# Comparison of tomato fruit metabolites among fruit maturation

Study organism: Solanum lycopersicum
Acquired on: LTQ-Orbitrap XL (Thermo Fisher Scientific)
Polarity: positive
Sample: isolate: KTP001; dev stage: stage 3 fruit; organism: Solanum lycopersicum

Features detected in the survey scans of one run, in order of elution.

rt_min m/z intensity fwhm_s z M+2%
15.35 102.091 1.2e6 39 - -
15.44 627.156 3.2e5 12 1 -
15.47 102.091 1.1e6 14 - -
15.62 102.091 1.2e6 17 - -
15.77 102.091 1.2e6 25 - -
16.12 268.202 9.2e6 12 1 1
16.12 250.191 4.5e5 12 1 -
16.20 102.091 1.2e6 10 - -
16.48 102.091 1.2e6 25 - -
16.61 695.365 5.5e5 11 1 9
16.64 743.203 2.5e6 11 1 8
16.64 611.161 4.7e5 11 1 4
16.67 102.091 1.2e6 11 - -
16.70 348.274 4.2e5 9 1 -
16.84 400.244 6.6e6 13 1 1
17.03 102.091 1.2e6 19 - -
17.40 102.091 1.3e6 27 - -
17.40 171.149 4.0e5 326 - -
17.58 102.091 1.1e6 5 - -
17.58 434.238 3.7e5 23 1 -
17.60 611.161 5.7e6 12 1 6
17.60 465.103 5.1e5 12 1 -
17.69 102.091 1.2e6 11 - -
17.91 102.091 1.3e6 9 - -
18.06 195.088 3.4e5 203 - -
18.15 102.091 1.1e6 30 - -
18.28 102.091 1.3e6 19 - -
18.65 102.091 1.2e6 19 - -
18.81 238.191 3.7e5 13 1 -
19.02 814.459 5.4e5 11 1 12
19.02 644.320 4.1e5 8 2 -
19.09 102.091 1.3e6 28 - -
19.40 102.091 1.1e6 11 - -
19.46 499.123 3.8e5 13 1 -
19.65 102.091 1.2e6 34 - -
19.90 102.091 1.3e6 15 - -
20.05 841.350 1.1e6 11 1 9
20.21 102.091 1.3e6 13 - -
20.21 195.088 3.4e5 144 - -
20.77 517.134 9.7e5 11 1 3
20.77 499.123 5.9e5 13 1 4
20.83 812.443 6.3e5 11 1 8
20.83 643.312 3.2e5 9 2 -
20.86 295.102 3.4e5 13 1 -
20.99 457.207 3.3e5 13 1 -
21.20 102.091 1.3e6 23 - -
21.20 916.490 1.1e6 10 1 14
21.26 832.469 1.2e6 8 1 11
21.26 653.325 1.2e6 8 2 -
21.26 670.416 3.5e5 10 1 -
21.31 436.856 3.8e5 11 3 -
21.34 814.458 1.6e7 11 1 12
21.34 644.320 9.1e6 11 2 -
21.34 295.102 6.5e6 11 1 2
21.34 652.405 3.6e6 11 1 9
21.34 457.155 3.2e6 11 1 3
21.34 325.113 3.1e6 11 1 2
21.34 163.060 8.9e5 11 1 -
21.34 1271.109 4.5e5 8 1 6
21.34 259.081 4.4e5 11 1 -
21.34 241.071 3.6e5 11 1 -
21.34 473.754 3.4e5 10 2 -
21.34 487.166 3.4e5 11 1 -
21.34 488.759 3.2e5 11 2 -
21.36 1270.607 2.0e6 11 1 25
21.36 554.780 6.6e5 11 2 -
21.36 810.415 4.3e5 18 2 -
21.36 635.807 3.2e5 11 2 -
21.36 1050.549 3.2e5 11 1 18
21.36 662.766 3.2e5 11 2 -
21.42 457.207 7.9e5 13 1 -
21.50 195.088 3.4e5 70 - -
21.53 594.400 2.5e6 12 1 6
21.53 534.291 1.0e6 10 2 -
21.85 102.168 6.8e5 5 - -
21.96 594.400 1.2e7 12 1 7
21.96 432.347 4.8e6 11 1 4
21.96 325.113 3.9e6 11 1 2
21.96 163.060 2.2e6 10 1 -
21.96 468.270 1.5e6 10 2 -
21.96 756.453 1.3e6 11 1 10
21.96 127.039 4.9e5 18 1 -
21.98 102.056 3.5e6 9 - -
22.00 918.505 5.3e7 12 1 16
22.00 102.168 1.8e6 11 - -
22.00 102.279 5.4e5 12 - -
22.04 102.056 3.1e6 8 - -
22.21 102.091 1.0e6 8 - -
22.29 610.395 4.9e5 10 1 6
22.35 679.297 5.0e5 12 1 8
22.41 102.091 1.2e6 14 - -
22.44 888.495 3.1e5 13 1 15
22.63 102.091 1.4e6 20 - -
22.97 102.091 1.3e6 14 - -
22.99 1108.554 4.5e5 13 1 19
23.02 652.405 1.6e6 10 1 7
23.02 295.102 5.7e5 10 1 -
23.02 563.294 4.1e5 13 2 -
23.07 679.297 3.6e6 11 1 7
23.07 102.091 1.3e6 22 - -
23.24 466.265 4.0e5 13 1 -
23.33 102.091 1.1e6 11 - -
23.58 102.091 1.3e6 24 - -
23.58 195.088 3.6e5 341 - -
23.61 636.411 8.8e5 11 1 8
23.64 555.296 4.0e5 11 2 -
23.64 295.102 3.4e5 13 1 -
23.67 937.500 3.9e5 9 1 12
23.71 171.149 4.1e5 94 - -
23.74 638.281 3.1e5 11 1 7
23.95 102.091 1.1e6 13 - -
24.26 102.091 1.2e6 24 - -
24.67 102.091 1.3e6 17 - -
24.73 102.091 1.3e6 9 - -
25.01 102.091 1.3e6 20 - -
25.10 388.175 3.8e5 13 1 -
25.22 576.389 6.8e5 11 1 6
25.22 1032.537 5.1e5 11 1 19
25.43 102.091 1.2e6 5 - -
25.49 636.411 1.3e6 12 1 9
25.49 102.091 1.2e6 7 - -
25.49 295.102 4.2e5 12 1 -
25.49 325.113 3.4e5 19 1 -
25.52 1092.559 5.3e5 12 1 20
25.55 960.517 4.8e5 11 1 15
25.65 1063.532 7.8e5 12 1 -
25.68 1098.569 4.8e5 14 1 -
25.81 102.091 1.3e6 9 - -
25.84 902.511 9.2e5 10 1 14
25.87 102.091 1.3e6 35 - -
25.96 540.309 4.0e5 11 2 -
25.99 578.405 1.3e7 10 1 6
25.99 1034.553 9.5e6 8 1 16
25.99 295.102 4.5e6 11 1 2
25.99 526.293 4.0e6 10 2 -
25.99 457.155 2.1e6 10 1 2
25.99 114.951 6.3e5 8 - -
25.99 436.754 3.4e5 10 2 -
25.99 115.062 3.1e5 8 - -
26.01 325.113 2.5e6 12 1 2
26.01 416.352 2.3e6 11 1 4
26.01 259.081 3.1e5 10 1 -
26.03 163.060 9.8e5 14 1 -
26.08 1101.087 9.8e5 15 2 -
26.10 1065.547 2.0e7 15 1 19
26.10 579.389 2.0e6 17 1 6
26.10 118.395 1.4e6 10 1 -
26.10 1074.061 1.3e6 12 2 -
26.10 118.506 7.4e5 15 - -
26.13 741.442 3.3e6 18 1 11
26.13 903.496 5.6e5 15 1 16
26.15 902.511 6.6e5 12 - -
26.18 1100.585 3.4e6 21 - -
26.18 1102.591 5.7e5 23 1 -
26.21 102.091 1.3e6 24 - -
26.21 377.041 3.7e5 239 - -
26.40 102.091 1.2e6 14 - -
26.60 102.091 1.3e6 18 1 -
26.76 807.345 4.6e5 14 1 11
26.86 903.495 7.0e5 12 1 13
26.89 102.091 1.3e6 25 - -
27.08 102.091 1.3e6 7 - -
27.14 102.091 1.1e6 9 - -
27.46 102.091 1.2e6 21 - -
27.58 368.021 3.7e5 16 1 -
27.61 273.076 4.4e7 16 1 1
27.61 753.406 3.6e5 11 1 11
27.80 102.091 1.1e6 6 - -
28.03 102.091 1.3e6 18 - -
28.22 102.091 1.2e6 7 - -
28.59 102.091 1.2e6 15 - -
28.65 102.091 1.0e6 11 - -
28.93 102.091 1.2e6 11 - -
29.20 102.091 1.2e6 16 - -
29.35 171.149 4.0e5 224 - -
29.57 102.091 1.3e6 15 - -
29.63 244.191 4.3e5 15 1 -
29.63 226.180 3.2e5 15 1 -
29.72 102.091 1.2e6 31 - -
30.18 102.091 1.2e6 13 - -
30.24 249.206 1.4e6 26 1 1
30.37 102.091 1.3e6 17 - -
30.46 102.091 1.3e6 11 - -
30.86 102.091 1.2e6 24 - -
31.33 195.088 3.2e5 233 1 -
31.39 609.281 1.7e6 1934 1 -
31.39 102.091 1.4e6 15 - -
31.39 810.415 4.5e5 29 2 -
31.39 1092.987 3.8e5 13 2 -
31.45 102.091 1.2e6 13 - -
31.45 1093.237 3.8e5 13 2 -
31.69 102.091 1.3e6 13 - -
31.75 102.091 1.2e6 9 - -
31.94 102.091 1.1e6 15 - -
32.00 102.091 1.2e6 20 - -
32.28 102.091 1.1e6 7 - -
32.31 171.149 3.2e5 9 - -
32.47 171.149 3.4e5 9 - -
32.50 102.091 1.2e6 13 - -
32.83 102.091 1.2e6 22 - -
